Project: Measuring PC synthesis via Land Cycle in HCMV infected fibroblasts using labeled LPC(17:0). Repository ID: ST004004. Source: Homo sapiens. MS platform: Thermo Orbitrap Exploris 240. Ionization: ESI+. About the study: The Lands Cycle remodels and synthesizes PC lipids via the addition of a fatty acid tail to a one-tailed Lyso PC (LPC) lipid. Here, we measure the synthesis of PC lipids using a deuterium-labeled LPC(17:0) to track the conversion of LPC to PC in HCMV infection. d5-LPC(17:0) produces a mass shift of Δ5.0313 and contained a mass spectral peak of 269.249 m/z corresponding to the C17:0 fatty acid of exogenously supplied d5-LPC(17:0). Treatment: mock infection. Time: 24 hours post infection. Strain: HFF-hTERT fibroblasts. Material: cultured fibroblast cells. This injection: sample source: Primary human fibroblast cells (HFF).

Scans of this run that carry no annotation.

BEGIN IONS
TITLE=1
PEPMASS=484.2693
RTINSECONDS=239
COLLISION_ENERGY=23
76.9993 27
85.1204 22
202.0890 51
213.1710 29
349.6877 26
440.9323 25
484.2738 100
END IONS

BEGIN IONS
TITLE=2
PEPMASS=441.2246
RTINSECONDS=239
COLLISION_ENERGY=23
97.1043 3
147.1784 2
228.9602 3
228.9734 3
350.7975 3
441.2244 100
END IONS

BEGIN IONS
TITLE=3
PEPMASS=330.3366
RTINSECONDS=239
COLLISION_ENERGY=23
54.0312 3
176.9630 3
187.1117 9
188.1149 16
201.7641 3
228.9675 3
256.8704 3
270.1940 7
301.7523 3
304.9019 3
330.3367 100
END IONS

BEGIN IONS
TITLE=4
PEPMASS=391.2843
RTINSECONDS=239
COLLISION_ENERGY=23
84.0246 82
127.0183 90
204.0003 84
228.9606 100
255.1221 76
312.1721 92
END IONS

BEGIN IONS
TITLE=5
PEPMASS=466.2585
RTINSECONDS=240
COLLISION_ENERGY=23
53.9704 43
61.9674 38
78.8845 50
109.0201 42
136.9704 48
174.0631 46
182.0148 45
228.9650 100
287.0172 41
356.7165 40
END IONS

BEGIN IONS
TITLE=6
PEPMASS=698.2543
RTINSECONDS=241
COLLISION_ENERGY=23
220.2680 93
228.9617 66
289.1627 68
369.1212 100
531.1050 76
END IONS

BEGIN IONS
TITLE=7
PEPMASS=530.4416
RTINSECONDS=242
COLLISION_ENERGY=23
117.8516 55
130.1736 55
144.9854 53
228.9638 100
332.6754 50
384.9710 48
END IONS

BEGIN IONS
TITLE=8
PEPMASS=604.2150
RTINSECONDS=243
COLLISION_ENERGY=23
65.5860 12
72.7110 11
268.6714 11
300.4781 10
442.7158 11
481.1932 12
546.2568 100
END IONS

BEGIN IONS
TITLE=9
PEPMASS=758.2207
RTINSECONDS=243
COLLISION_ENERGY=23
80.9480 8
149.0451 13
167.0558 7
202.0659 9
221.0841 21
225.0435 11
228.9681 7
239.0953 13
281.0508 40
299.0617 100
341.0186 19
352.1050 5
355.0699 46
359.0281 29
415.0371 40
429.0885 52
503.1071 55
758.2224 8
END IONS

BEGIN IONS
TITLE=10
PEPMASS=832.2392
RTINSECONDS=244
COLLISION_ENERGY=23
201.0091 7
221.0851 21
228.9641 20
239.0952 10
281.0511 20
299.0623 27
355.0704 100
359.0298 14
415.0374 16
429.0897 11
439.8766 8
503.5450 9
818.5139 7
END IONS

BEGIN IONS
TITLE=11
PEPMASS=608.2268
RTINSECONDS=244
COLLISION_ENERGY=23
69.0644 10
97.0380 11
184.0737 29
228.9693 17
269.1522 10
286.9177 11
321.2427 12
486.4195 11
488.1841 42
547.1752 100
562.2210 53
END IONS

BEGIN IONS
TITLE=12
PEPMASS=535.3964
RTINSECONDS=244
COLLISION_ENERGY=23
85.1003 3
103.9042 3
104.1330 3
228.9630 7
306.3824 4
387.2654 4
402.4556 4
535.3964 100
END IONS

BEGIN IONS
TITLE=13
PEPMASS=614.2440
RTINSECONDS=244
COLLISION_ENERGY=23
123.1517 16
182.0532 16
191.8471 16
202.0658 30
228.9637 19
280.9583 15
390.4112 14
394.3719 14
546.2553 100
END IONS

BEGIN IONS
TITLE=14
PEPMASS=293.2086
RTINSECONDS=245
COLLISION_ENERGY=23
65.9831 8
95.1021 8
293.2087 100
END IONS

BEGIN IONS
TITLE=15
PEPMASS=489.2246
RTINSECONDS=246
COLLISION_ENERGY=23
62.9602 3
140.9956 3
228.9707 6
294.9363 3
489.2248 100
END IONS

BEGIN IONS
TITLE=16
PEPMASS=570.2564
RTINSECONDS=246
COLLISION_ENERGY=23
69.9587 13
88.8707 13
167.9792 14
177.1123 15
184.0731 100
185.0770 13
228.9604 14
241.9251 13
392.0741 12
414.2184 12
565.9713 15
END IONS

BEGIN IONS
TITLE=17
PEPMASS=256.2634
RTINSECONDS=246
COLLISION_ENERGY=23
256.2632 100
END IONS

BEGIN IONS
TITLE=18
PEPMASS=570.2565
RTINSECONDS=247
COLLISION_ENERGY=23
95.1252 1
104.0121 1
117.0425 1
127.9121 1
133.0856 2
160.8168 1
167.9794 3
184.0733 31
185.0769 2
190.9400 1
228.9676 2
231.2144 1
300.8326 2
371.2265 2
416.2405 1
509.2042 5
522.4156 1
570.2567 100
END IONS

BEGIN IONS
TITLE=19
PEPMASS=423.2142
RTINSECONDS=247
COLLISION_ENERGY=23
82.9620 3
100.0414 3
101.0949 4
202.0658 9
204.1388 4
228.9650 7
322.9049 4
423.2143 100
END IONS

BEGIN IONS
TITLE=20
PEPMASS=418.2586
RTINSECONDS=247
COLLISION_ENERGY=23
58.4471 85
61.5992 93
95.0857 86
101.9325 100
102.9138 93
106.7948 91
135.4485 93
181.7673 98
END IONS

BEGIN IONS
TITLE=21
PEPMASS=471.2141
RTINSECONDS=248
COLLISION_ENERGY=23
102.1198 7
202.0889 16
381.2077 8
471.2137 100
END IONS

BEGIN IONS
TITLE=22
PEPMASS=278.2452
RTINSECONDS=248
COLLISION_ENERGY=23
50.0636 25
88.9588 24
128.0116 28
228.9602 27
250.1082 21
272.9267 25
278.2457 100
END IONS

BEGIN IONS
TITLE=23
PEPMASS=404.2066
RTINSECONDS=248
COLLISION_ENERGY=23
228.9653 100
277.2576 71
346.4095 80
END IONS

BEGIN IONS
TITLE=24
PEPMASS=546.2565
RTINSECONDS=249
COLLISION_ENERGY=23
76.9520 1
167.9794 2
184.0734 9
185.0768 3
185.9905 1
186.0778 2
193.8008 1
228.9702 1
364.3909 1
472.2060 1
485.2044 4
503.2151 1
546.2561 100
END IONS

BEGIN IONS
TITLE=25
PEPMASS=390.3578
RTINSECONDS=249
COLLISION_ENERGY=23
55.1185 4
60.1984 4
64.9829 4
66.1869 3
68.2681 4
79.1384 5
86.7813 4
90.3563 4
171.2790 4
186.0676 4
196.5301 4
390.3574 100
END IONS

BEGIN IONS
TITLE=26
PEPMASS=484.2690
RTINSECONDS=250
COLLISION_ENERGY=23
61.9154 13
133.0862 18
228.9614 23
228.9741 15
327.9795 14
366.0153 17
373.3039 14
401.2692 14
484.2740 100
END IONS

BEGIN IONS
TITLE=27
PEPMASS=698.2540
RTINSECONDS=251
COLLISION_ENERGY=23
75.3521 58
82.8181 51
90.8972 50
188.1964 57
221.0847 100
END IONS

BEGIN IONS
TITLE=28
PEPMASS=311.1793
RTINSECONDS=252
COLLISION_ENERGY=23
62.9983 89
105.0756 94
212.0278 90
228.9744 100
232.0521 92
233.1172 97
END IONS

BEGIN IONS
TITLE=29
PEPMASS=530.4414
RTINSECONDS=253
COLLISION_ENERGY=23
103.0388 41
132.0047 31
133.8754 30
228.9640 47
364.0919 34
389.2690 100
END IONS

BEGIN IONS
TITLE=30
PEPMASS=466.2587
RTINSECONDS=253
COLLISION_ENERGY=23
119.8759 92
137.9161 95
142.0286 90
255.2034 94
329.8868 100
380.0703 90
END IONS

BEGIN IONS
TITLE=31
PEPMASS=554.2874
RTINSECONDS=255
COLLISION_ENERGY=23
105.1082 6
178.1482 8
194.2097 7
228.9598 12
413.2688 100
END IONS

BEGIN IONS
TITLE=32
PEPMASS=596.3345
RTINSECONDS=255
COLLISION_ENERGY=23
84.0297 3
149.0387 3
154.1495 3
167.9800 5
179.8146 3
184.0732 100
202.0891 5
210.2466 3
338.8103 3
596.3331 14
END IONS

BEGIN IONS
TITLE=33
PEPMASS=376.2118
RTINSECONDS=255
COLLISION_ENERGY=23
51.9470 45
77.9291 45
80.9330 45
189.0715 44
202.0659 100
228.9616 62
330.6560 51
376.2111 58
END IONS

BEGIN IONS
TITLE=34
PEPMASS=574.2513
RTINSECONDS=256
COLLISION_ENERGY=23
63.9767 1
167.9799 2
184.0734 12
185.0771 3
186.0770 1
228.9693 2
273.0403 1
307.0672 1
443.7688 1
463.2212 10
506.2637 3
528.2450 14
556.2552 1
574.2509 100
END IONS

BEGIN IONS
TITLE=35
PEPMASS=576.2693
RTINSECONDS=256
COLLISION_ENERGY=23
78.0508 6
83.0931 6
164.0082 44
228.9676 13
413.2696 8
435.2511 41
453.8848 6
487.2201 12
533.2271 100
576.2666 69
END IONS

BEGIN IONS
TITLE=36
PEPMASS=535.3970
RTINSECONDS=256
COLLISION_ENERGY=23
123.1280 2
202.0657 3
228.9657 2
371.8216 2
492.0720 2
535.3962 100
END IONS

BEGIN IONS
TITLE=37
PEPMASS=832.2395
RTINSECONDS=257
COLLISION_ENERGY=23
107.9671 9
147.8236 7
149.0456 8
221.0850 12
228.9646 13
239.0957 11
281.0515 10
299.0612 38
308.1824 9
355.0695 100
398.9481 7
415.0362 15
429.0895 24
503.1074 11
END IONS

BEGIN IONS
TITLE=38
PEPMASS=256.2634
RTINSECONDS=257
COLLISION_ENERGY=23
256.2632 100
END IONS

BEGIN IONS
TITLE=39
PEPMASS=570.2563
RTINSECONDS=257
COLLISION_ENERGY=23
100.0292 1
133.0857 3
173.9798 1
177.1128 1
184.0734 78
192.9772 1
228.9633 2
371.2273 2
488.5443 1
495.5370 1
496.2105 1
509.2056 6
552.3456 2
570.2562 100
END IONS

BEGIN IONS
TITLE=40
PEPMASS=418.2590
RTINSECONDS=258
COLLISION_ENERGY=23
70.8924 71
84.1027 73
183.8973 64
194.7662 62
201.9850 75
228.9639 100
346.2703 70
END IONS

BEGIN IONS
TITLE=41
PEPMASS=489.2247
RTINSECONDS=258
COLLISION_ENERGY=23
57.8815 3
105.2552 2
106.3424 2
139.6306 2
162.6642 2
169.3124 2
169.5563 3
420.5128 3
489.2254 100
END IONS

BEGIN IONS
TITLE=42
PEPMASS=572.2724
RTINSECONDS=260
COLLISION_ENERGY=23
167.9797 1
184.0732 100
572.2706 20
END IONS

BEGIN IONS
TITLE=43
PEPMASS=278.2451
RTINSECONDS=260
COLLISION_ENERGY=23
58.9419 15
65.9950 15
73.9671 15
75.0448 15
91.0454 16
117.8963 15
198.7775 15
202.0658 27
278.2452 100
END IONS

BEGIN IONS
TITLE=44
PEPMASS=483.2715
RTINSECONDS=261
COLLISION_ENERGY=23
55.0446 57
65.0799 56
73.0721 58
104.9400 55
226.0300 54
228.9657 100
353.7275 58
397.4064 70
END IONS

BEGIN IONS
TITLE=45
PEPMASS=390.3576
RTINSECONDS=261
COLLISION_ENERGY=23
92.8882 3
103.0390 13
113.0532 3
151.1268 4
228.9586 5
228.9709 7
390.3580 100
END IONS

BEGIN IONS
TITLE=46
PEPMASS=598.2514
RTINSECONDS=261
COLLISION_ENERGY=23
85.9407 2
100.9518 2
117.0792 2
167.9799 3
184.0731 6
185.0774 3
218.2653 3
246.2593 2
251.8489 2
403.2140 2
487.2236 8
530.2629 3
537.1466 8
543.8116 3
552.2485 14
562.2214 3
589.3569 3
598.2510 100
END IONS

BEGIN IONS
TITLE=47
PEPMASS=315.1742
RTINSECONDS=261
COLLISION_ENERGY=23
202.0658 100
209.8922 54
228.9638 79
244.0128 53
END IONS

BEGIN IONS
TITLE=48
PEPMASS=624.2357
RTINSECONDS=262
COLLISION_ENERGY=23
75.9409 23
98.8730 29
184.0735 100
221.0867 24
227.7952 21
228.9647 67
268.9695 25
481.5667 25
552.5893 22
563.1599 55
END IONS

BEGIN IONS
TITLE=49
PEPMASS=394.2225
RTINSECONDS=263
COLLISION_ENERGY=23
62.9915 57
67.9641 56
114.9131 46
166.1194 50
202.0891 100
228.9600 55
END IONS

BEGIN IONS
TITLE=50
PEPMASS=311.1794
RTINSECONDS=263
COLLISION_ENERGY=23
60.9594 37
133.0607 41
191.8356 35
223.9517 36
228.9641 100
236.2368 37
248.7669 35
279.1098 35
293.7533 32
END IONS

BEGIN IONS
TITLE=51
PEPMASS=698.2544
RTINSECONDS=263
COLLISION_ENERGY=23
188.7831 61
191.0966 62
228.9637 100
243.3046 63
376.8793 57
END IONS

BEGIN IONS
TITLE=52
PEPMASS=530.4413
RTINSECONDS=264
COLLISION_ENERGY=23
74.0489 6
103.0388 50
203.1800 9
228.9677 13
269.2255 12
272.1683 8
307.8098 8
324.0598 8
334.2322 7
347.3654 8
389.2685 100
389.2978 7
END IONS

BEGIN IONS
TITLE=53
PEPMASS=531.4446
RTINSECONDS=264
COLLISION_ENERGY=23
62.9169 21
99.9248 22
119.8677 22
150.1275 19
184.0735 26
307.3805 20
390.2704 100
END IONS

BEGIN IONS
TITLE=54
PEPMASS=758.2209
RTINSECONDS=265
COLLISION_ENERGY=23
149.0453 13
167.0555 5
202.0780 40
203.0819 7
221.0846 14
225.0434 7
239.0951 27
281.0517 43
295.1034 9
299.0619 100
341.0183 13
355.0704 42
359.0287 32
415.0365 39
429.0884 61
499.1866 5
503.1074 54
758.2260 9
END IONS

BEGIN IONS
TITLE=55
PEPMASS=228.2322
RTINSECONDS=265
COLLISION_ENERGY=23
228.0656 1
228.2318 100
END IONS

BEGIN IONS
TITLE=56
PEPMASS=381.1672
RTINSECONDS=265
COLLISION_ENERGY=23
241.9040 4
381.1672 100
END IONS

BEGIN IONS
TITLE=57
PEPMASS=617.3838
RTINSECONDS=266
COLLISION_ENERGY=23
228.9585 89
228.9722 100
251.2240 42
357.2754 47
389.7981 45
448.1684 42
559.2464 68
END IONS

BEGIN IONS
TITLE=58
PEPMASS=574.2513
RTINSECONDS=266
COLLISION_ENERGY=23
61.9139 1
102.0283 1
167.9798 3
184.0732 11
185.0766 3
186.0787 2
187.9560 1
228.9646 2
463.2223 10
506.2630 4
528.2449 14
574.2499 100
END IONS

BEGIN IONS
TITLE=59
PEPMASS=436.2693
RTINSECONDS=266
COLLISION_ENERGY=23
71.0501 68
79.0989 64
111.9010 60
128.1720 77
144.1410 68
191.7707 67
228.9659 100
356.3932 71
END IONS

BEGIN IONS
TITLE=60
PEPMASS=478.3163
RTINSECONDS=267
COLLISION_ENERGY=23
108.8863 79
164.8998 80
174.9423 77
215.2023 100
END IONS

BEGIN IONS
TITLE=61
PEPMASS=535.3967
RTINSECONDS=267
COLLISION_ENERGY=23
77.9250 1
117.1279 1
136.1111 1
184.0735 2
209.1180 1
220.0159 1
228.9632 1
228.9756 1
338.2829 1
382.2241 1
467.5616 1
535.3962 100
END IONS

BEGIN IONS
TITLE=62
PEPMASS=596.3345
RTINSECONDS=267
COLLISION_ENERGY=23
69.0520 2
81.9490 3
100.9460 3
105.0700 2
107.0657 2
184.0733 100
403.1675 3
420.6941 3
513.0204 2
596.3332 13
END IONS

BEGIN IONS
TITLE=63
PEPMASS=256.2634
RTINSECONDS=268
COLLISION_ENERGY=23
256.2632 100
END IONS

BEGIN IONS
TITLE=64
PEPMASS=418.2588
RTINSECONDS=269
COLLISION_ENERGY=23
53.9990 34
68.8843 33
228.9705 100
297.7545 29
END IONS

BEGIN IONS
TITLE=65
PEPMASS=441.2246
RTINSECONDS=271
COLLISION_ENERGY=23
51.0716 2
128.9898 2
136.1348 2
154.0009 2
167.0650 2
228.9679 2
441.2242 100
END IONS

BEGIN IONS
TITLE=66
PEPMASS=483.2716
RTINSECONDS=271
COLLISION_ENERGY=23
82.9770 56
89.0600 90
133.0857 54
177.1127 59
222.9376 58
228.9599 68
228.9712 75
428.2879 64
467.3567 100
END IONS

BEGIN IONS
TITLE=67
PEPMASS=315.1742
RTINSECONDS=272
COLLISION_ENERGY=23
73.0261 52
83.0292 63
202.0890 100
267.7939 73
END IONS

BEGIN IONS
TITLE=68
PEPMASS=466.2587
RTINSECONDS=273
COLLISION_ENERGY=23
79.0377 45
202.0891 100
284.0921 53
END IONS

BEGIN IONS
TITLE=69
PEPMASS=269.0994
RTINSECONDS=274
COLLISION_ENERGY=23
269.0991 100
END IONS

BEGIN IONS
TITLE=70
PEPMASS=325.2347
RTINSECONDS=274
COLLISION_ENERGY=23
88.9779 3
228.9690 4
325.2347 100
END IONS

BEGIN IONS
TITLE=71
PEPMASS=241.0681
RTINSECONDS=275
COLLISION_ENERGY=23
65.0226 13
103.1322 11
120.0954 10
138.8692 10
146.1332 10
202.0657 24
228.9671 21
241.0680 100
END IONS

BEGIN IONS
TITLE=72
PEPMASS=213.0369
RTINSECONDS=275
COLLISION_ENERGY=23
49.9250 75
55.9255 84
72.0330 100
80.0389 80
99.0946 97
115.1006 86
120.9438 92
203.9334 77
END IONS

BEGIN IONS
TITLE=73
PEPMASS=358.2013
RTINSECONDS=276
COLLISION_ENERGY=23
228.9641 100
358.2013 72
END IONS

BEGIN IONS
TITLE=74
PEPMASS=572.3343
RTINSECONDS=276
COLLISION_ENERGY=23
67.0889 2
85.9181 2
89.0596 4
106.0907 2
111.0051 2
124.9424 2
133.0859 4
184.0733 100
266.2338 2
410.0842 2
572.3391 15
END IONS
